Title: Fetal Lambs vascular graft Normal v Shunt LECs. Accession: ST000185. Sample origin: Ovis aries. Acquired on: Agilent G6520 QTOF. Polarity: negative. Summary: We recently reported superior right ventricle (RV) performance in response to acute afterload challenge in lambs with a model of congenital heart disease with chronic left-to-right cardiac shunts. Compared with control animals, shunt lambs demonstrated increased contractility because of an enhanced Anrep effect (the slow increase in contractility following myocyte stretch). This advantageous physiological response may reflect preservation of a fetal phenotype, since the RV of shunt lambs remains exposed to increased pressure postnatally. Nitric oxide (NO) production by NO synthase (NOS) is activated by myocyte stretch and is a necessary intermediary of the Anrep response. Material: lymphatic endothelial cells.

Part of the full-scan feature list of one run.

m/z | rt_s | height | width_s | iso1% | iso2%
276.949 | 2060 | 1.3e3 | 8 | - | -
422.851 | 2060 | 8.8e2 | 26 | - | -
129.091 | 2063 | 1.2e3 | 89 | - | -
121.034 | 2063 | 1.2e3 | 18 | - | -
194.934 | 2063 | 1.2e3 | 16 | - | -
494.945 | 2063 | 8.9e2 | 9 | - | -
235.181 | 2064 | 1.1e3 | 18 | - | -
473.249 | 2064 | 8.7e2 | 15 | - | -
311.169 | 2065 | 2.2e3 | 89 | 27 | -
305.214 | 2065 | 1.5e3 | 11 | - | -
203.018 | 2066 | 1.1e3 | 13 | - | -
448.882 | 2067 | 8.8e2 | 25 | - | -
284.267 | 2069 | 1.5e3 | 92 | - | -
258.920 | 2069 | 1.2e3 | 41 | - | -
396.216 | 2069 | 1.0e3 | 54 | - | -
177.038 | 2070 | 1.1e3 | 6 | - | -
258.917 | 2070 | 1.0e3 | 7 | - | -
247.054 | 2071 | 1.3e3 | 21 | - | -
230.985 | 2071 | 9.6e2 | 37 | - | -
336.893 | 2071 | 8.9e2 | 8 | - | -
434.885 | 2072 | 1.1e3 | 17 | - | -
302.990 | 2073 | 1.7e3 | 9 | - | -
247.058 | 2074 | 1.5e3 | 27 | - | -
196.879 | 2074 | 1.4e3 | 44 | - | -
280.981 | 2074 | 1.2e3 | 22 | - | -
193.032 | 2075 | 1.9e3 | 17 | - | -
361.010 | 2075 | 1.1e3 | 14 | - | -
222.027 | 2075 | 1.0e3 | 31 | - | -
293.185 | 2075 | 9.8e2 | 8 | - | -
352.849 | 2076 | 9.1e2 | 15 | - | -
436.861 | 2078 | 1.3e3 | 26 | - | -
292.894 | 2079 | 1.1e3 | 5 | - | -
249.975 | 2080 | 1.1e3 | 25 | - | -
187.008 | 2080 | 9.3e2 | 14 | - | -
422.843 | 2081 | 9.3e2 | 24 | - | -
193.035 | 2083 | 1.8e3 | 6 | - | -
867.005 | 2083 | 9.7e2 | 36 | - | -
440.857 | 2083 | 8.7e2 | 12 | - | -
445.191 | 2084 | 1.3e3 | 11 | - | -
277.203 | 2084 | 9.4e2 | 27 | - | -
177.042 | 2085 | 1.1e3 | 23 | - | -
482.941 | 2086 | 9.8e2 | 9 | - | -
138.019 | 2086 | 9.8e2 | 21 | - | -
252.904 | 2087 | 9.5e2 | 6 | - | -
188.939 | 2087 | 9.2e2 | 16 | - | -
247.053 | 2088 | 1.0e3 | 5 | - | -
194.935 | 2089 | 1.2e3 | 13 | - | -
396.854 | 2091 | 1.0e3 | 40 | - | -
434.886 | 2091 | 1.0e3 | 7 | - | -
235.181 | 2092 | 1.0e3 | 25 | - | -
496.886 | 2092 | 9.4e2 | 15 | - | -
484.939 | 2094 | 1.0e3 | 13 | - | -
280.980 | 2097 | 1.1e3 | 5 | - | -
